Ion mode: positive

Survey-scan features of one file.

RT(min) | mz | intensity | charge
16.57 | 629.588 | 3.7e1 | -
16.57 | 533.378 | 1.9e1 | -
16.58 | 632.614 | 6.8e1 | -
16.58 | 628.581 | 4.4e1 | -
16.58 | 547.495 | 2.8e1 | -
16.58 | 612.184 | 2.4e1 | -
16.58 | 102.091 | 2.3e1 | -
16.59 | 624.652 | 6.2e1 | -
16.59 | 573.448 | 4.8e1 | -
16.59 | 591.558 | 4.5e1 | -
16.59 | 526.533 | 3.0e1 | -
16.59 | 687.669 | 1.9e1 | -
16.59 | 707.519 | 1.9e1 | -
16.60 | 676.674 | 5.6e1 | -
16.60 | 678.684 | 5.1e1 | -
16.60 | 561.521 | 2.7e1 | -
16.60 | 541.549 | 2.5e1 | -
16.61 | 644.617 | 6.0e1 | 1
16.61 | 595.611 | 4.4e1 | -
16.61 | 716.703 | 3.6e1 | -
16.61 | 706.715 | 3.4e1 | -
16.61 | 689.686 | 3.2e1 | -
16.61 | 535.503 | 3.0e1 | -
16.62 | 593.586 | 5.4e1 | -
16.62 | 529.418 | 5.1e1 | -
16.62 | 638.673 | 4.6e1 | -
16.62 | 614.545 | 3.5e1 | -
16.62 | 649.646 | 3.4e1 | -
16.62 | 659.634 | 3.1e1 | -
16.62 | 583.602 | 2.9e1 | -
16.62 | 557.480 | 2.4e1 | -
16.62 | 612.650 | 1.8e1 | -
16.63 | 338.344 | 7.6e1 | -
16.63 | 634.623 | 7.3e1 | -
16.63 | 630.600 | 5.4e1 | -
16.63 | 602.571 | 5.2e1 | -
16.63 | 406.342 | 4.6e1 | -
16.63 | 714.675 | 3.4e1 | -
16.63 | 570.482 | 3.1e1 | -
16.63 | 523.509 | 2.7e1 | -
16.63 | 543.462 | 2.0e1 | -
16.63 | 709.685 | 1.8e1 | -
16.63 | 618.606 | 6.5e1 | -
16.63 | 554.565 | 5.8e1 | -
16.63 | 644.607 | 5.1e1 | -
16.63 | 510.502 | 3.5e1 | -
16.63 | 217.111 | 2.6e1 | -
16.64 | 636.638 | 6.6e1 | -
16.64 | 647.637 | 4.2e1 | -
16.64 | 674.666 | 3.9e1 | -
16.64 | 485.386 | 3.9e1 | -
16.64 | 399.307 | 3.4e1 | -
16.64 | 480.429 | 2.2e1 | -
16.64 | 507.459 | 2.0e1 | -
16.65 | 581.581 | 5.4e1 | -
16.65 | 522.511 | 3.5e1 | -
16.65 | 443.355 | 2.8e1 | -
16.65 | 518.477 | 2.0e1 | -
16.66 | 594.593 | 8.4e1 | -
16.66 | 603.573 | 5.0e1 | -
16.66 | 549.513 | 3.5e1 | -
16.66 | 441.359 | 3.4e1 | -
16.66 | 397.330 | 2.4e1 | -
16.67 | 167.036 | 7.9e1 | -
16.67 | 422.339 | 3.7e1 | -
16.68 | 540.543 | 4.4e1 | -
16.68 | 623.632 | 3.7e1 | -
16.68 | 567.564 | 3.2e1 | -
16.68 | 547.505 | 3.2e1 | -
16.68 | 430.255 | 2.9e1 | -
16.68 | 558.504 | 2.8e1 | -
16.68 | 313.241 | 2.6e1 | -
16.68 | 531.466 | 2.3e1 | -
16.68 | 635.625 | 4.4e1 | -
16.68 | 524.524 | 4.2e1 | -
16.69 | 394.311 | 7.6e1 | -
16.69 | 638.657 | 5.1e1 | -
16.69 | 534.505 | 4.3e1 | -
16.69 | 546.503 | 3.1e1 | -
16.69 | 694.725 | 2.9e1 | -
16.69 | 746.735 | 2.4e1 | -
16.69 | 575.434 | 2.1e1 | -
16.70 | 371.319 | 8.5e1 | -
16.70 | 622.634 | 7.7e1 | -
16.70 | 783.579 | 5.6e1 | -
16.70 | 357.271 | 4.7e1 | -
16.70 | 631.601 | 4.6e1 | -
16.70 | 182.193 | 4.5e1 | -
16.70 | 595.606 | 4.3e1 | -
16.70 | 553.551 | 3.6e1 | -
16.70 | 583.424 | 3.6e1 | -
16.70 | 699.666 | 1.8e1 | -
16.71 | 606.602 | 8.6e1 | -
16.71 | 616.583 | 5.6e1 | -
16.71 | 609.611 | 5.4e1 | -
16.71 | 658.624 | 4.9e1 | -
16.71 | 560.515 | 3.5e1 | -
16.71 | 587.531 | 3.2e1 | -
16.71 | 598.618 | 2.8e1 | -
16.71 | 683.630 | 2.7e1 | -
16.71 | 708.522 | 2.2e1 | -
16.72 | 645.609 | 3.2e1 | -
16.72 | 549.522 | 3.0e1 | -
16.72 | 498.507 | 2.4e1 | 1
16.72 | 494.476 | 2.4e1 | -
16.73 | 648.652 | 7.0e1 | -
16.73 | 647.624 | 3.9e1 | -
16.73 | 673.622 | 2.8e1 | -
16.73 | 341.267 | 2.5e1 | -
16.73 | 667.699 | 1.9e1 | -
16.73 | 184.992 | 1.7e1 | -
16.73 | 530.468 | 1.7e1 | -
16.74 | 650.654 | 6.2e1 | -
16.74 | 539.544 | 3.7e1 | -
16.74 | 313.236 | 2.5e1 | -
16.74 | 542.560 | 2.1e1 | -
16.74 | 618.597 | 7.0e1 | -
16.74 | 566.563 | 7.0e1 | -
16.74 | 603.556 | 3.9e1 | -
16.74 | 415.294 | 2.8e1 | -
16.74 | 520.493 | 2.7e1 | -
16.74 | 732.717 | 2.4e1 | -
16.75 | 596.614 | 7.0e1 | -
16.75 | 662.654 | 6.5e1 | -
16.75 | 568.580 | 5.7e1 | -
16.75 | 593.590 | 5.4e1 | -
16.75 | 678.683 | 4.7e1 | -
16.75 | 637.655 | 4.3e1 | -
16.75 | 522.499 | 4.1e1 | -
16.75 | 601.537 | 3.9e1 | -
16.75 | 406.336 | 3.9e1 | -
16.75 | 569.582 | 3.6e1 | -
16.75 | 672.638 | 3.3e1 | -
16.75 | 611.646 | 2.7e1 | -
16.75 | 545.487 | 2.7e1 | -
16.75 | 668.604 | 2.3e1 | -
16.75 | 492.452 | 1.8e1 | -
16.76 | 622.627 | 6.9e1 | -
16.76 | 628.587 | 4.8e1 | -
16.76 | 577.547 | 4.6e1 | -
16.76 | 536.521 | 4.3e1 | -
16.76 | 649.640 | 3.9e1 | -
16.76 | 553.559 | 3.4e1 | -
16.76 | 702.687 | 3.2e1 | -
16.76 | 217.102 | 2.8e1 | -
16.77 | 580.586 | 8.0e1 | -
16.77 | 538.539 | 5.7e1 | -
16.77 | 700.648 | 4.6e1 | -
16.77 | 635.639 | 4.4e1 | -
16.77 | 540.559 | 4.3e1 | -
16.78 | 608.608 | 8.1e1 | -
16.78 | 582.596 | 7.2e1 | -
16.78 | 607.601 | 6.2e1 | -
16.78 | 674.655 | 5.2e1 | -
16.78 | 605.573 | 5.2e1 | -
16.78 | 182.194 | 4.1e1 | -
16.78 | 547.498 | 3.5e1 | -
16.78 | 659.638 | 3.5e1 | -
16.78 | 575.532 | 3.2e1 | -
16.78 | 584.618 | 2.9e1 | -
16.78 | 102.090 | 2.5e1 | -
16.78 | 279.162 | 1.9e1 | -
16.79 | 647.637 | 4.0e1 | -
16.79 | 401.295 | 3.7e1 | -
16.79 | 615.567 | 3.7e1 | -
16.79 | 525.520 | 3.2e1 | -
16.79 | 740.698 | 2.4e1 | -
16.79 | 625.556 | 2.3e1 | -
16.79 | 468.427 | 2.0e1 | -
16.79 | 215.136 | 1.8e1 | -
16.79 | 634.625 | 7.4e1 | -
16.79 | 602.567 | 5.2e1 | -
16.79 | 605.585 | 5.1e1 | -
16.79 | 676.673 | 4.8e1 | -
16.79 | 561.514 | 3.6e1 | -
16.79 | 736.740 | 3.0e1 | -
16.79 | 102.132 | 2.5e1 | -
16.79 | 726.694 | 2.1e1 | -
16.79 | 555.576 | 2.0e1 | -
16.80 | 568.589 | 6.0e1 | -
16.80 | 548.523 | 5.8e1 | -
16.80 | 595.600 | 5.2e1 | -
16.80 | 524.515 | 4.9e1 | -
16.80 | 688.673 | 4.5e1 | -
16.80 | 549.525 | 3.7e1 | -
16.80 | 313.243 | 3.6e1 | -
16.80 | 696.655 | 3.5e1 | -
16.80 | 686.655 | 3.0e1 | -
16.80 | 716.715 | 2.3e1 | -
16.81 | 644.604 | 5.6e1 | -
16.81 | 111.018 | 1.9e1 | -
16.82 | 664.671 | 6.0e1 | -
16.82 | 619.594 | 5.2e1 | -
16.82 | 577.540 | 4.2e1 | -
16.82 | 537.520 | 3.3e1 | -
16.82 | 658.506 | 1.7e1 | -
16.83 | 652.676 | 4.8e1 | -
16.83 | 600.545 | 4.1e1 | -
16.83 | 429.315 | 3.0e1 | -
16.83 | 763.520 | 2.2e1 | -
16.83 | 493.466 | 1.9e1 | -
16.83 | 250.179 | 1.9e1 | -
16.84 | 684.654 | 3.5e1 | -
16.84 | 534.504 | 3.5e1 | -
16.84 | 583.609 | 3.1e1 | -
16.84 | 669.611 | 2.4e1 | -
16.85 | 536.176 | 7.2e1 | -
16.85 | 646.626 | 7.0e1 | -
16.85 | 614.552 | 5.0e1 | -
16.85 | 563.541 | 3.6e1 | -
16.85 | 601.550 | 3.4e1 | -
16.85 | 671.618 | 3.0e1 | -
16.85 | 536.520 | 5.1e1 | -
16.86 | 594.596 | 8.3e1 | -
16.86 | 610.619 | 7.8e1 | -
16.86 | 636.652 | 7.6e1 | -
16.86 | 596.605 | 7.5e1 | -
16.86 | 537.175 | 4.2e1 | -
16.86 | 661.638 | 3.8e1 | -
16.86 | 357.267 | 3.7e1 | -
16.86 | 558.518 | 2.8e1 | -
16.86 | 273.168 | 2.8e1 | -
16.86 | 691.667 | 2.5e1 | -
16.86 | 742.692 | 2.3e1 | -
16.86 | 339.352 | 1.9e1 | -
16.86 | 555.477 | 1.8e1 | -
16.87 | 576.552 | 6.2e1 | -
16.87 | 554.566 | 5.3e1 | -
16.87 | 538.532 | 5.3e1 | -
16.87 | 686.632 | 5.2e1 | -
16.87 | 535.490 | 4.5e1 | -
16.87 | 670.633 | 3.5e1 | -
16.87 | 443.339 | 3.5e1 | -
16.87 | 508.485 | 3.2e1 | -
16.87 | 651.673 | 3.1e1 | -
16.87 | 584.632 | 1.7e1 | -
16.88 | 144.984 | 5.6e1 | -
16.88 | 617.580 | 4.8e1 | -
16.88 | 560.522 | 3.8e1 | -
16.88 | 702.692 | 3.6e1 | -
16.88 | 716.687 | 3.0e1 | -
16.88 | 520.488 | 2.8e1 | -
16.88 | 693.709 | 2.5e1 | -
16.88 | 533.494 | 2.2e1 | -
16.88 | 733.560 | 1.8e1 | -
16.89 | 633.616 | 5.1e1 | -
16.89 | 561.527 | 4.2e1 | -
16.89 | 712.680 | 2.9e1 | -
16.89 | 415.292 | 2.8e1 | -
16.90 | 622.625 | 8.1e1 | 1
16.90 | 552.553 | 6.7e1 | -
16.90 | 648.648 | 6.7e1 | -
16.90 | 609.611 | 5.6e1 | -
16.90 | 635.641 | 5.2e1 | -
16.90 | 526.539 | 4.5e1 | -
16.90 | 629.578 | 3.8e1 | -
16.90 | 684.648 | 3.6e1 | -
16.90 | 546.503 | 3.3e1 | -
16.90 | 597.618 | 3.3e1 | -
16.90 | 664.682 | 5.3e1 | -
16.90 | 575.531 | 5.0e1 | -
16.90 | 371.293 | 2.9e1 | -
16.90 | 747.609 | 1.9e1 | -
16.91 | 589.547 | 4.6e1 | -
16.91 | 540.553 | 4.4e1 | -
16.91 | 522.504 | 3.5e1 | -
16.91 | 523.508 | 2.9e1 | -
16.91 | 657.616 | 2.9e1 | -
16.92 | 621.617 | 6.0e1 | -
16.92 | 631.596 | 4.2e1 | -
16.92 | 586.543 | 3.6e1 | -
16.92 | 547.499 | 3.5e1 | -
16.92 | 615.568 | 3.5e1 | -
16.92 | 625.652 | 2.7e1 | -
16.92 | 611.516 | 1.9e1 | -
16.93 | 608.614 | 8.5e1 | -
16.93 | 588.557 | 5.5e1 | -
16.93 | 554.558 | 5.3e1 | -
16.93 | 565.561 | 4.6e1 | -
16.93 | 414.285 | 3.9e1 | -
16.93 | 611.625 | 3.5e1 | -
16.93 | 535.509 | 3.1e1 | -
16.93 | 494.471 | 2.8e1 | -
16.93 | 619.434 | 1.8e1 | -
16.94 | 648.639 | 7.6e1 | -
16.94 | 576.552 | 6.4e1 | -
16.94 | 582.596 | 6.1e1 | -
16.94 | 630.594 | 6.1e1 | -
16.94 | 550.532 | 5.5e1 | -
16.94 | 574.535 | 4.7e1 | -
16.94 | 642.597 | 4.3e1 | -
16.94 | 553.550 | 4.2e1 | -
16.94 | 628.588 | 4.1e1 | -
16.94 | 730.702 | 3.3e1 | -
16.94 | 599.541 | 3.1e1 | -
16.94 | 217.109 | 2.9e1 | -
16.94 | 487.377 | 2.7e1 | -
16.95 | 646.635 | 7.1e1 | -
16.95 | 577.547 | 5.0e1 | -
16.95 | 666.687 | 4.8e1 | -
16.95 | 508.475 | 3.5e1 | -
16.95 | 718.727 | 3.3e1 | -
16.95 | 535.496 | 3.2e1 | -
16.95 | 559.513 | 2.9e1 | -
16.96 | 618.604 | 7.1e1 | -
16.96 | 552.561 | 6.0e1 | -
16.96 | 637.627 | 4.2e1 | -
16.96 | 506.473 | 2.4e1 | -
16.96 | 568.580 | 6.1e1 | 1
16.96 | 391.288 | 5.7e1 | -
16.96 | 645.611 | 5.1e1 | -
16.96 | 612.670 | 2.0e1 | -
16.97 | 144.987 | 6.3e1 | -
16.97 | 623.630 | 4.1e1 | -
16.97 | 401.296 | 3.3e1 | -
16.97 | 102.129 | 3.0e1 | -
16.97 | 526.434 | 1.7e1 | -
16.98 | 579.561 | 3.7e1 | -
16.99 | 915.454 | 2.0e1 | -
16.99 | 227.186 | 1.8e1 | -
17.00 | 699.660 | 2.8e1 | -
17.00 | 726.710 | 2.1e1 | -
17.01 | 268.269 | 6.4e1 | -
17.01 | 352.325 | 1.9e1 | -
17.01 | 282.282 | 5.0e1 | -
17.01 | 198.188 | 4.5e1 | -
17.01 | 1276.926 | 3.6e1 | -
17.01 | 209.165 | 3.2e1 | -
17.01 | 339.003 | 3.0e1 | -
17.01 | 570.485 | 2.5e1 | -
17.01 | 375.323 | 2.0e1 | -
17.02 | 374.308 | 9.1e1 | -
17.02 | 1275.949 | 8.6e1 | -
17.02 | 685.449 | 5.9e1 | -
17.02 | 175.151 | 4.4e1 | -
17.02 | 663.488 | 4.3e1 | -
17.02 | 977.561 | 3.0e1 | -
17.03 | 1897.208 | 2.9e1 | -
17.03 | 995.539 | 2.7e1 | -
17.03 | 667.595 | 2.7e1 | -
17.04 | 968.641 | 6.5e1 | -
17.04 | 391.296 | 3.5e1 | -
17.04 | 869.449 | 1.9e1 | -
17.05 | 982.653 | 4.2e1 | 1
17.05 | 601.541 | 4.2e1 | -
17.05 | 313.232 | 2.8e1 | -
17.05 | 927.494 | 2.2e1 | -
17.06 | 594.607 | 8.4e1 | -
17.06 | 645.601 | 4.5e1 | -
17.06 | 929.571 | 4.3e1 | -
17.06 | 680.721 | 4.1e1 | -
17.06 | 539.540 | 3.4e1 | -
17.06 | 533.473 | 3.4e1 | -
17.06 | 523.504 | 3.1e1 | -
17.06 | 916.461 | 2.2e1 | -
17.06 | 632.620 | 8.7e1 | -
17.06 | 564.555 | 7.2e1 | -
17.06 | 635.632 | 6.4e1 | -
17.06 | 888.537 | 4.1e1 | -
17.06 | 935.559 | 3.8e1 | -
17.06 | 520.488 | 3.3e1 | -
17.06 | 385.288 | 3.0e1 | -
17.06 | 530.459 | 2.6e1 | -
17.06 | 909.495 | 2.4e1 | -
17.07 | 593.580 | 6.9e1 | -
17.07 | 644.606 | 6.2e1 | -
17.07 | 647.640 | 5.5e1 | -
17.07 | 413.283 | 5.3e1 | -
17.07 | 684.636 | 4.1e1 | -
17.07 | 691.686 | 3.7e1 | -
17.07 | 532.486 | 3.6e1 | -
17.07 | 443.336 | 2.9e1 | -
17.07 | 492.446 | 2.7e1 | -
17.07 | 910.498 | 2.6e1 | -
17.07 | 485.384 | 2.4e1 | -
17.07 | 149.030 | 2.3e1 | -
17.07 | 415.301 | 2.2e1 | -
17.07 | 693.732 | 2.1e1 | -
17.08 | 564.550 | 8.2e1 | -
17.08 | 915.476 | 5.5e1 | -
17.08 | 586.529 | 5.3e1 | -
17.08 | 718.714 | 4.8e1 | -
17.08 | 569.585 | 3.4e1 | -
17.08 | 541.551 | 2.5e1 | -
17.09 | 664.671 | 7.9e1 | -
17.09 | 678.690 | 7.5e1 | -
17.09 | 894.497 | 6.0e1 | -
17.09 | 688.673 | 5.8e1 | -
17.09 | 692.703 | 5.5e1 | -
17.09 | 589.536 | 5.3e1 | -
17.09 | 401.292 | 5.3e1 | -
17.09 | 558.510 | 3.8e1 | -
17.09 | 669.627 | 3.6e1 | -
17.09 | 341.271 | 2.5e1 | -
17.09 | 742.694 | 2.0e1 | -
17.10 | 652.662 | 8.5e1 | -
17.10 | 538.545 | 6.9e1 | -
17.10 | 593.588 | 6.8e1 | -
17.10 | 536.525 | 5.6e1 | -
17.10 | 567.568 | 5.6e1 | -
